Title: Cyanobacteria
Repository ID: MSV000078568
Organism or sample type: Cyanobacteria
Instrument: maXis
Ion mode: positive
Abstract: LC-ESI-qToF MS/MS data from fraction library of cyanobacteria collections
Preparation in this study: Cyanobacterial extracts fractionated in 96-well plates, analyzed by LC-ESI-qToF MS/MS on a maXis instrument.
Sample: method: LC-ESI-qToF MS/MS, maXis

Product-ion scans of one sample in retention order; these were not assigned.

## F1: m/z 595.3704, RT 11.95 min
-----
129.988 (41)
139.079 (41)
150.160 (40)
158.963 (65)
226.953 (83)
294.944 (40)
494.579 (47)
520.582 (49)
525.293 (100)
593.621 (41)
-----

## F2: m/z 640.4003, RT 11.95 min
-----
226.951 (61)
232.985 (48)
283.262 (100)
310.912 (46)
311.291 (52)
364.931 (44)
437.189 (45)
637.424 (46)
637.469 (66)
638.761 (51)
-----

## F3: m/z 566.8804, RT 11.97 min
-----
158.965 (43)
226.954 (100)
282.316 (20)
294.937 (25)
295.941 (21)
362.927 (74)
430.918 (99)
431.916 (26)
564.350 (35)
565.351 (21)
-----

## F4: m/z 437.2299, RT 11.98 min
-----
157.128 (24)
197.971 (24)
226.942 (31)
232.976 (30)
265.957 (29)
299.164 (25)
301.184 (29)
371.161 (46)
434.287 (38)
435.296 (100)
-----

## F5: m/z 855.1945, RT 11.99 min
-----
226.950 (100)
355.068 (65)
356.069 (69)
357.067 (68)
371.102 (97)
372.105 (84)
373.097 (79)
445.126 (39)
446.128 (64)
447.118 (49)
-----

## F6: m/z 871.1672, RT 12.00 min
-----
175.120 (10)
226.951 (34)
379.907 (11)
430.914 (16)
433.074 (11)
541.116 (12)
547.314 (10)
566.890 (19)
593.275 (20)
871.178 (100)
-----

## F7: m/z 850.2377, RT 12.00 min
-----
281.052 (42)
299.061 (32)
341.014 (29)
355.070 (92)
359.028 (28)
360.024 (28)
371.102 (100)
372.098 (33)
445.118 (44)
446.121 (37)
-----

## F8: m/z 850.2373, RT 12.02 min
-----
223.068 (61)
226.950 (100)
281.055 (35)
285.008 (44)
341.016 (45)
355.070 (70)
357.075 (33)
371.103 (99)
373.100 (34)
445.122 (68)
-----

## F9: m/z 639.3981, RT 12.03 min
-----
226.955 (11)
243.112 (7)
283.262 (19)
311.303 (13)
347.225 (7)
364.934 (9)
437.371 (7)
571.331 (7)
636.446 (7)
639.403 (100)
-----

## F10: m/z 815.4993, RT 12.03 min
-----
150.128 (36)
226.950 (47)
239.098 (21)
241.093 (13)
281.051 (15)
299.053 (15)
355.070 (26)
447.911 (17)
813.756 (14)
815.508 (100)
-----

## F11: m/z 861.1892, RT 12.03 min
-----
226.954 (18)
441.295 (14)
469.927 (10)
856.211 (10)
857.103 (9)
857.205 (84)
857.536 (10)
858.202 (100)
859.204 (58)
859.539 (55)
-----

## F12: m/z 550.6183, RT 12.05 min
-----
226.956 (14)
243.940 (17)
305.154 (11)
439.191 (10)
465.532 (13)
481.262 (35)
482.267 (16)
482.522 (11)
483.270 (10)
550.625 (100)
-----

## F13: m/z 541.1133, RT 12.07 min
-----
283.047 (2)
301.060 (2)
505.103 (2)
506.106 (1)
521.135 (2)
522.135 (1)
538.584 (2)
539.160 (1)
539.593 (1)
541.121 (100)
-----

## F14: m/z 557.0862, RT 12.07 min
-----
95.090 (3)
191.178 (3)
226.946 (4)
248.977 (4)
254.874 (3)
277.045 (4)
513.250 (4)
554.552 (4)
554.617 (3)
557.093 (100)
-----

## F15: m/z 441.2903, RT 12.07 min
-----
131.072 (30)
158.964 (25)
226.962 (29)
275.104 (22)
304.894 (23)
315.178 (27)
359.200 (25)
371.156 (24)
438.241 (32)
439.241 (100)
-----

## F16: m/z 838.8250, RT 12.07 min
-----
158.963 (18)
226.952 (100)
265.966 (16)
294.941 (20)
362.928 (13)
430.913 (31)
566.891 (27)
567.889 (15)
634.881 (17)
702.861 (31)
-----

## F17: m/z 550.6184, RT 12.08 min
-----
210.036 (11)
226.960 (18)
254.286 (12)
283.317 (13)
290.179 (13)
465.245 (13)
481.260 (18)
482.270 (14)
547.586 (14)
550.625 (100)
-----

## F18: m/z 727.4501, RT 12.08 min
-----
187.136 (7)
226.951 (7)
265.964 (7)
286.199 (6)
456.835 (6)
685.434 (59)
686.438 (32)
686.510 (6)
687.439 (8)
727.456 (100)
-----

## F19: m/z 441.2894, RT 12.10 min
-----
122.100 (41)
126.063 (35)
135.106 (36)
140.144 (35)
275.105 (37)
287.150 (43)
302.972 (37)
438.228 (100)
438.366 (38)
439.237 (65)
-----

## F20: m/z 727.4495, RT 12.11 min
-----
106.967 (8)
226.955 (9)
265.961 (9)
448.908 (8)
542.112 (9)
589.897 (8)
685.437 (51)
686.441 (25)
725.420 (9)
727.459 (100)
-----

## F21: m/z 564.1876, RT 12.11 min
-----
158.964 (22)
226.952 (95)
294.940 (24)
362.928 (100)
430.915 (39)
561.092 (26)
561.398 (28)
562.092 (18)
562.320 (15)
564.196 (15)
-----

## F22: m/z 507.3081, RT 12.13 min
-----
158.969 (38)
302.983 (38)
411.742 (42)
437.239 (100)
438.227 (38)
441.308 (38)
443.302 (58)
459.224 (38)
504.282 (50)
505.106 (51)
-----

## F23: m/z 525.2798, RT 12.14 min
-----
121.101 (10)
198.220 (11)
243.124 (10)
271.315 (10)
441.325 (11)
488.353 (11)
492.553 (11)
522.594 (100)
522.680 (10)
523.602 (83)
-----

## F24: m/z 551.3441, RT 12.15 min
-----
186.087 (52)
243.112 (45)
265.956 (45)
382.946 (55)
464.527 (61)
477.777 (48)
481.262 (100)
482.530 (47)
483.277 (45)
549.346 (78)
-----

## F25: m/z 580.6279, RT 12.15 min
-----
226.951 (38)
254.279 (42)
255.714 (42)
282.311 (90)
310.346 (37)
492.548 (100)
493.557 (45)
510.571 (37)
536.574 (72)
577.526 (42)
-----

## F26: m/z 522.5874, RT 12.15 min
-----
282.322 (64)
322.352 (62)
437.271 (68)
455.331 (83)
456.287 (100)
456.323 (72)
488.318 (64)
519.561 (76)
519.828 (67)
520.546 (86)
-----

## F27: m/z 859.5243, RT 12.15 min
-----
226.950 (38)
282.281 (14)
377.260 (13)
430.909 (14)
441.295 (16)
583.883 (24)
719.882 (14)
856.175 (13)
857.196 (13)
859.534 (100)
-----

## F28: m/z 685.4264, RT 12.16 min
-----
106.955 (6)
150.130 (6)
158.976 (10)
218.110 (6)
220.113 (6)
226.949 (17)
265.953 (6)
567.906 (6)
682.662 (6)
683.432 (100)
-----

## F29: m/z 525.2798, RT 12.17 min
-----
171.111 (9)
240.268 (11)
282.317 (11)
501.279 (8)
507.523 (11)
522.596 (42)
523.315 (13)
523.523 (9)
523.599 (43)
525.288 (100)
-----

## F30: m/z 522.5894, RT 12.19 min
-----
171.010 (56)
200.103 (56)
226.953 (64)
272.330 (62)
272.934 (56)
313.105 (57)
317.895 (61)
455.318 (82)
520.550 (100)
520.812 (56)
-----
